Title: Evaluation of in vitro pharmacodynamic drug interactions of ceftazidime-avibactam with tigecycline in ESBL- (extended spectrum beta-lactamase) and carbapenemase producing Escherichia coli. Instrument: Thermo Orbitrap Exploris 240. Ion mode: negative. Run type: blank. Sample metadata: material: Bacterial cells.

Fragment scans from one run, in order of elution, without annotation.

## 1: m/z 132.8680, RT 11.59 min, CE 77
Vs (over 50%): m/z 132.8682
M (5 to 20%): m/z 115.0037
W (up to 5%): m/z 43.9303

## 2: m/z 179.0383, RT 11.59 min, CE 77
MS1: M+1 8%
Vs (over 50%): m/z 42.2686	54.6023	64.0462	80.6946	95.7946	107.3236	168.2443

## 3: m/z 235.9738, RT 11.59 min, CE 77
Vs (over 50%): m/z 59.0140	76.9332
S (20 to 50%): m/z 56.8779	92.1825	101.8236	122.6424	128.1785	130.4254	159.9237	166.3745

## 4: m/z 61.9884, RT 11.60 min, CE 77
Vs (over 50%): m/z 61.9885
M (5 to 20%): m/z 45.9935

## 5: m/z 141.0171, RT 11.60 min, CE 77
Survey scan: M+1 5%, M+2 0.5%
Vs (over 50%): m/z 59.0139

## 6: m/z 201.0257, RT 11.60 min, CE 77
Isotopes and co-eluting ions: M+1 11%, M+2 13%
Vs (over 50%): m/z 59.0139
M (5 to 20%): m/z 157.0360
W (up to 5%): m/z 201.0259

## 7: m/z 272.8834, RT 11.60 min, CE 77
Vs (over 50%): m/z 116.9288
S (20 to 50%): m/z 99.9259
M (5 to 20%): m/z 50.8621	207.9317

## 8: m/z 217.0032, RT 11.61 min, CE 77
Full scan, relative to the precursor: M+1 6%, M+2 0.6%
Vs (over 50%): m/z 59.0139
S (20 to 50%): m/z 174.9929
M (5 to 20%): m/z 217.0023

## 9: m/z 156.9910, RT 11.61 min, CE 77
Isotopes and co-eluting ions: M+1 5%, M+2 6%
Vs (over 50%): m/z 59.0139
M (5 to 20%): m/z 63.9912

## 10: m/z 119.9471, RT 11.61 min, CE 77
Vs (over 50%): m/z 61.9884
M (5 to 20%): m/z 68.1925	109.5383

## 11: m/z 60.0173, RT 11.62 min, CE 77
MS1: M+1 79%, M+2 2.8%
Vs (over 50%): m/z 60.0173

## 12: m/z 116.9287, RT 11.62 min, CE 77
Vs (over 50%): m/z 116.9287
S (20 to 50%): m/z 99.9259
M (5 to 20%): m/z 73.0296
W (up to 5%): m/z 111.8460

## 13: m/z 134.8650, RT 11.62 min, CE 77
Vs (over 50%): m/z 99.9259	134.8659
M (5 to 20%): m/z 83.9315

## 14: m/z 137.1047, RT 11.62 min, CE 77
Vs (over 50%): m/z 137.1047
S (20 to 50%): m/z 99.9262
M (5 to 20%): m/z 51.0594	70.9790	76.9705	79.9101	94.9810

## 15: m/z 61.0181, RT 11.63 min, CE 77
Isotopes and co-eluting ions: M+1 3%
Vs (over 50%): m/z 61.0182

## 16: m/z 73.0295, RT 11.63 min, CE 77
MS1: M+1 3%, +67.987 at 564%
Vs (over 50%): m/z 73.0296
M (5 to 20%): m/z 63.4113

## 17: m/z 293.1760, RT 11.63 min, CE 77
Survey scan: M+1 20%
Vs (over 50%): m/z 220.1476	221.1549	236.1055
M (5 to 20%): m/z 136.0574	192.1163	195.9975	215.2635	274.8812	288.7298	293.1795

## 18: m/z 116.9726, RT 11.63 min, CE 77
Vs (over 50%): m/z 99.9260
S (20 to 50%): m/z 73.0297
M (5 to 20%): m/z 80.9751	99.0087

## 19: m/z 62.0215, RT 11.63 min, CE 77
Vs (over 50%): m/z 45.9935
M (5 to 20%): m/z 62.0215

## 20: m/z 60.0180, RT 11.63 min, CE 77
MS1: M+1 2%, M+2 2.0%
Vs (over 50%): m/z 60.0173

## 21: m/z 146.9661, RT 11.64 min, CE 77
Vs (over 50%): m/z 61.9885
W (up to 5%): m/z 45.9935

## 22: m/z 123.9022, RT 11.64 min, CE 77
Vs (over 50%): m/z 123.9021
M (5 to 20%): m/z 43.7491	45.5124	75.8909	81.6220	94.0300	95.2747

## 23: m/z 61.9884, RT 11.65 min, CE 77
Vs (over 50%): m/z 61.9885
M (5 to 20%): m/z 45.9935

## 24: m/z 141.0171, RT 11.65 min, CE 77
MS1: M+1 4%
Vs (over 50%): m/z 59.0139

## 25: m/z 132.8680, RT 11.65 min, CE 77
Vs (over 50%): m/z 132.8681
M (5 to 20%): m/z 115.0044
W (up to 5%): m/z 85.8977

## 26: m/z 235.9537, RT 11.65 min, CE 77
Vs (over 50%): m/z 59.0140
S (20 to 50%): m/z 69.6219	81.6935	129.4885	160.3811

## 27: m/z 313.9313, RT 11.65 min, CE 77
Vs (over 50%): m/z 61.9886
S (20 to 50%): m/z 93.9325	99.4869

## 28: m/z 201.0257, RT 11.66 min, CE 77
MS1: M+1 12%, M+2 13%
Vs (over 50%): m/z 59.0139
M (5 to 20%): m/z 157.0360

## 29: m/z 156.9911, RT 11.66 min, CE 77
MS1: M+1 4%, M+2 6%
Vs (over 50%): m/z 59.0140
M (5 to 20%): m/z 134.9860

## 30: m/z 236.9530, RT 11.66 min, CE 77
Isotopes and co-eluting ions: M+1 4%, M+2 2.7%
Vs (over 50%): m/z 116.9288
S (20 to 50%): m/z 99.9259
M (5 to 20%): m/z 100.9341	231.9282

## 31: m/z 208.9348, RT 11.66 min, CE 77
Vs (over 50%): m/z 63.5955	74.6764	77.1672	95.1382	136.0805

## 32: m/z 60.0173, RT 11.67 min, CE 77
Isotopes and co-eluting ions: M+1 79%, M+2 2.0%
Vs (over 50%): m/z 60.0173

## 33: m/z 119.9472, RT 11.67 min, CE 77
Vs (over 50%): m/z 61.9884
M (5 to 20%): m/z 51.6145	60.1963	92.8459	101.5381

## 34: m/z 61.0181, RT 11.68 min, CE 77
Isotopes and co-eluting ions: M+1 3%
Vs (over 50%): m/z 61.0182

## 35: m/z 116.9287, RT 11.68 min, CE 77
Vs (over 50%): m/z 116.9288
S (20 to 50%): m/z 99.9259
M (5 to 20%): m/z 73.0296
W (up to 5%): m/z 42.9175	99.0088

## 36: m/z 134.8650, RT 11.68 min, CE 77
Vs (over 50%): m/z 99.9260	134.8663
M (5 to 20%): m/z 41.2134

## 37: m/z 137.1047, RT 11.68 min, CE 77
Vs (over 50%): m/z 99.9261	137.1047
S (20 to 50%): m/z 94.9810
M (5 to 20%): m/z 59.0862	89.8912	104.0176

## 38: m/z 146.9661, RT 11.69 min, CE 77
Vs (over 50%): m/z 61.9885

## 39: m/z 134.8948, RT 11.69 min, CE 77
Vs (over 50%): m/z 134.8948
M (5 to 20%): m/z 99.9259
W (up to 5%): m/z 61.0547	102.8697

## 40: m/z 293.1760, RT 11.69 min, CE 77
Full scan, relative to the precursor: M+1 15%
Vs (over 50%): m/z 221.1553	236.1054
S (20 to 50%): m/z 220.1458
M (5 to 20%): m/z 59.0629	192.1144

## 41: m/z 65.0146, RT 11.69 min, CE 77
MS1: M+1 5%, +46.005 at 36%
Vs (over 50%): m/z 65.0146
M (5 to 20%): m/z 56.1933

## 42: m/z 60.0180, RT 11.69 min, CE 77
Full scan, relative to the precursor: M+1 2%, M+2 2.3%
Vs (over 50%): m/z 60.0173

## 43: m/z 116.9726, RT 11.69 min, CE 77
Vs (over 50%): m/z 99.9260
S (20 to 50%): m/z 73.0295
M (5 to 20%): m/z 59.0140	71.0504

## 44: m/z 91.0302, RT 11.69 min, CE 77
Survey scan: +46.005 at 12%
Vs (over 50%): m/z 91.0303
S (20 to 50%): m/z 50.0038	55.1270	75.0310	79.3215

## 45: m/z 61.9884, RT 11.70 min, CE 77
Vs (over 50%): m/z 61.9885
M (5 to 20%): m/z 45.9935

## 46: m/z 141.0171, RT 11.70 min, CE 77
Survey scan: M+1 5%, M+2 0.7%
Vs (over 50%): m/z 59.0139

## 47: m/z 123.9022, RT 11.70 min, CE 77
Vs (over 50%): m/z 123.9022
M (5 to 20%): m/z 40.7067	94.0300

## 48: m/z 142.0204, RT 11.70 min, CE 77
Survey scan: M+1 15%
Vs (over 50%): m/z 59.0140	60.0175
S (20 to 50%): m/z 64.9822	81.1399

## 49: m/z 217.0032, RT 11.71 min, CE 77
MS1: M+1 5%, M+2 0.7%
Vs (over 50%): m/z 59.0139
S (20 to 50%): m/z 174.9928
M (5 to 20%): m/z 217.0035

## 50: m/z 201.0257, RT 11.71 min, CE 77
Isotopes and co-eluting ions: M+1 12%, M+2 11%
Vs (over 50%): m/z 59.0139
W (up to 5%): m/z 157.0360	201.0262

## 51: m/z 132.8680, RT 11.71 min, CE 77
Vs (over 50%): m/z 132.8679
M (5 to 20%): m/z 44.8270	63.9671	98.7119

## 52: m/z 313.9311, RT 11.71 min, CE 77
Vs (over 50%): m/z 61.9885
S (20 to 50%): m/z 103.4874	104.8083	104.9857	151.3822

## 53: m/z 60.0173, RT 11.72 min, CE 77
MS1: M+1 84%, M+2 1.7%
Vs (over 50%): m/z 60.0173

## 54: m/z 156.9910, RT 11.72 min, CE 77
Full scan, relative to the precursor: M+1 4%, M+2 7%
Vs (over 50%): m/z 59.0139
M (5 to 20%): m/z 44.6814	87.2608

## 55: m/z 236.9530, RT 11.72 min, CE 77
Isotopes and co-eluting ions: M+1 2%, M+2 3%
Vs (over 50%): m/z 116.9287
S (20 to 50%): m/z 99.9259
M (5 to 20%): m/z 123.8631	196.7923

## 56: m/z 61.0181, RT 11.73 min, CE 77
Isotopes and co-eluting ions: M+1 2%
Vs (over 50%): m/z 61.0182

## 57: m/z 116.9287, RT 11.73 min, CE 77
Vs (over 50%): m/z 116.9288
S (20 to 50%): m/z 99.9259
M (5 to 20%): m/z 73.0297

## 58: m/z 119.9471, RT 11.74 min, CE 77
Vs (over 50%): m/z 61.9884
M (5 to 20%): m/z 44.3499	76.2711	78.2676	86.5521

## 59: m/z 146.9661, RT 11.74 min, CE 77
Vs (over 50%): m/z 61.9885
W (up to 5%): m/z 45.9936

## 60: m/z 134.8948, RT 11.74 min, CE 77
Vs (over 50%): m/z 134.8949
M (5 to 20%): m/z 99.9260

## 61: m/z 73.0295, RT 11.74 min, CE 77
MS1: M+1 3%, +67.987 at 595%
Vs (over 50%): m/z 73.0296
M (5 to 20%): m/z 69.8771

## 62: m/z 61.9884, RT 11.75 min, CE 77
Vs (over 50%): m/z 61.9885
M (5 to 20%): m/z 45.9935

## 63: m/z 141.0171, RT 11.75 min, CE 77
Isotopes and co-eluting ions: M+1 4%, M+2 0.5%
Vs (over 50%): m/z 59.0139

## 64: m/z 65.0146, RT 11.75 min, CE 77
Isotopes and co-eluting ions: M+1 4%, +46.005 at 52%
Vs (over 50%): m/z 65.0146
M (5 to 20%): m/z 59.8191

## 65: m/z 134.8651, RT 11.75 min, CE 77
Vs (over 50%): m/z 99.9259	134.8658
M (5 to 20%): m/z 126.8460

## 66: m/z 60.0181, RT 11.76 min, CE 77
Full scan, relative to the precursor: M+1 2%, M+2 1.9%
Vs (over 50%): m/z 60.0173

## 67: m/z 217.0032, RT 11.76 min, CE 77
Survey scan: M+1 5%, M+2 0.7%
Vs (over 50%): m/z 59.0139
S (20 to 50%): m/z 174.9927
M (5 to 20%): m/z 217.0038

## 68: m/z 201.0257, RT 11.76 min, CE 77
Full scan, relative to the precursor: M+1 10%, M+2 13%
Vs (over 50%): m/z 59.0139
W (up to 5%): m/z 157.0369

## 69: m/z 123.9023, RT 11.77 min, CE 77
Vs (over 50%): m/z 123.9022
M (5 to 20%): m/z 45.9950	65.4788	99.0765

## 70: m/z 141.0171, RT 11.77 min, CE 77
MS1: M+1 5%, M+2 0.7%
Vs (over 50%): m/z 59.0139	60.0173
S (20 to 50%): m/z 46.2638	53.3080	65.5727	66.2990	86.7043

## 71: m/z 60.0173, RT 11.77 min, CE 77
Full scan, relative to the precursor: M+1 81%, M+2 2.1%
Vs (over 50%): m/z 60.0173
W (up to 5%): m/z 59.0138

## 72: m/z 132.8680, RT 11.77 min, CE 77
Vs (over 50%): m/z 132.8680
M (5 to 20%): m/z 115.0043
W (up to 5%): m/z 53.9046

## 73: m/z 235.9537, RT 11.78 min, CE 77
Vs (over 50%): m/z 59.0141
S (20 to 50%): m/z 54.7105	69.3668	73.8209	91.4345	95.8072	121.5248

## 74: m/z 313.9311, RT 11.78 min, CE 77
Vs (over 50%): m/z 61.9885
S (20 to 50%): m/z 81.0304	139.0080	164.8956	202.7931	203.9199

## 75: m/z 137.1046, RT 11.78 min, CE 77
Vs (over 50%): m/z 99.9260	137.1044

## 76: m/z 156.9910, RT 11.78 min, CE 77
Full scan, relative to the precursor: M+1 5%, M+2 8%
Vs (over 50%): m/z 59.0139
M (5 to 20%): m/z 41.0280	42.0333	82.0559

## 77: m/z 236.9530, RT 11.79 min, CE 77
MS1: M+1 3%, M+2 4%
Vs (over 50%): m/z 116.9287
S (20 to 50%): m/z 99.9259
M (5 to 20%): m/z 100.9339

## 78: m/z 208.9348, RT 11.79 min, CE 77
Vs (over 50%): m/z 55.3231	151.4266	175.2841	176.8632	186.9997

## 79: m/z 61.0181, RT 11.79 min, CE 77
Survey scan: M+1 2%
Vs (over 50%): m/z 61.0182

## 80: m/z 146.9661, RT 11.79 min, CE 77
Vs (over 50%): m/z 61.9885

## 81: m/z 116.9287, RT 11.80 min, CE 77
Vs (over 50%): m/z 116.9287
S (20 to 50%): m/z 99.9260
M (5 to 20%): m/z 73.0296

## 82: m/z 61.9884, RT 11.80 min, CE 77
Vs (over 50%): m/z 61.9885
M (5 to 20%): m/z 45.9935

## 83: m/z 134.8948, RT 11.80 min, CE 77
Vs (over 50%): m/z 134.8949
M (5 to 20%): m/z 99.9259
W (up to 5%): m/z 59.9807

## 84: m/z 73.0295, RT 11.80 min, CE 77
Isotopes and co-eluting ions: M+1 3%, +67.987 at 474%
Vs (over 50%): m/z 73.0296
W (up to 5%): m/z 45.7763

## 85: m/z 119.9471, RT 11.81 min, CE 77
Vs (over 50%): m/z 61.9885
M (5 to 20%): m/z 45.9935	86.6768	94.6867

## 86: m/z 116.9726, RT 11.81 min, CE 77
Vs (over 50%): m/z 73.0295	99.9259
M (5 to 20%): m/z 99.0097
W (up to 5%): m/z 46.9196

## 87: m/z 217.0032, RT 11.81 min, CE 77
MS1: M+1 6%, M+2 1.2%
Vs (over 50%): m/z 59.0139
S (20 to 50%): m/z 174.9930
M (5 to 20%): m/z 217.0029

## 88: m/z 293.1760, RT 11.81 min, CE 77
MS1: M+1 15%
Vs (over 50%): m/z 220.1470	221.1546	236.1058
M (5 to 20%): m/z 53.2439	112.8331	118.4816	159.4180	177.6562	254.5700

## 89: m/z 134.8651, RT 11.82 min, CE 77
Vs (over 50%): m/z 99.9259	134.8661
M (5 to 20%): m/z 59.8992

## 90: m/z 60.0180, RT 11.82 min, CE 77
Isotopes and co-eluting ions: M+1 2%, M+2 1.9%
Vs (over 50%): m/z 60.0173
W (up to 5%): m/z 59.0140

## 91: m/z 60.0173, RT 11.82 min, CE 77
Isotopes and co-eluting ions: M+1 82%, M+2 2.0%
Vs (over 50%): m/z 60.0173

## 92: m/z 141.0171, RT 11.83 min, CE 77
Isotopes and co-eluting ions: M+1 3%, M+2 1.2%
Vs (over 50%): m/z 59.0139

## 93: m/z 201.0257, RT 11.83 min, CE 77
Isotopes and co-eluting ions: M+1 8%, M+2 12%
Vs (over 50%): m/z 59.0139
M (5 to 20%): m/z 157.0364	201.0266

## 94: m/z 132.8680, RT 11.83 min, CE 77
Vs (over 50%): m/z 132.8683
M (5 to 20%): m/z 52.9881	71.0143

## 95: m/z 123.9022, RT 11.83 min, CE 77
Vs (over 50%): m/z 123.9024
M (5 to 20%): m/z 49.5178	94.1766

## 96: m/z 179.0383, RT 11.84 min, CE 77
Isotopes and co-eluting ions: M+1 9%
Vs (over 50%): m/z 46.5628	108.5351	145.2798	148.6299	149.5280	150.5528	158.1045	164.3276

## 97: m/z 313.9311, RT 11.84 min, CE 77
Vs (over 50%): m/z 61.9887
S (20 to 50%): m/z 55.6352	66.8587	151.7153	160.8004	203.7179	212.3340

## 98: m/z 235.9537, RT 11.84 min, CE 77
Vs (over 50%): m/z 59.0140
S (20 to 50%): m/z 51.3055	54.8180	75.1137	81.9442	84.8516	90.2825	96.4635	104.8387

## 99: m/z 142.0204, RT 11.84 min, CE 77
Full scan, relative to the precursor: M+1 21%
Vs (over 50%): m/z 59.0140	60.0175
S (20 to 50%): m/z 50.1457	70.3151

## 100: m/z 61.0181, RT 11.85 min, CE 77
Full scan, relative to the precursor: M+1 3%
Vs (over 50%): m/z 61.0182
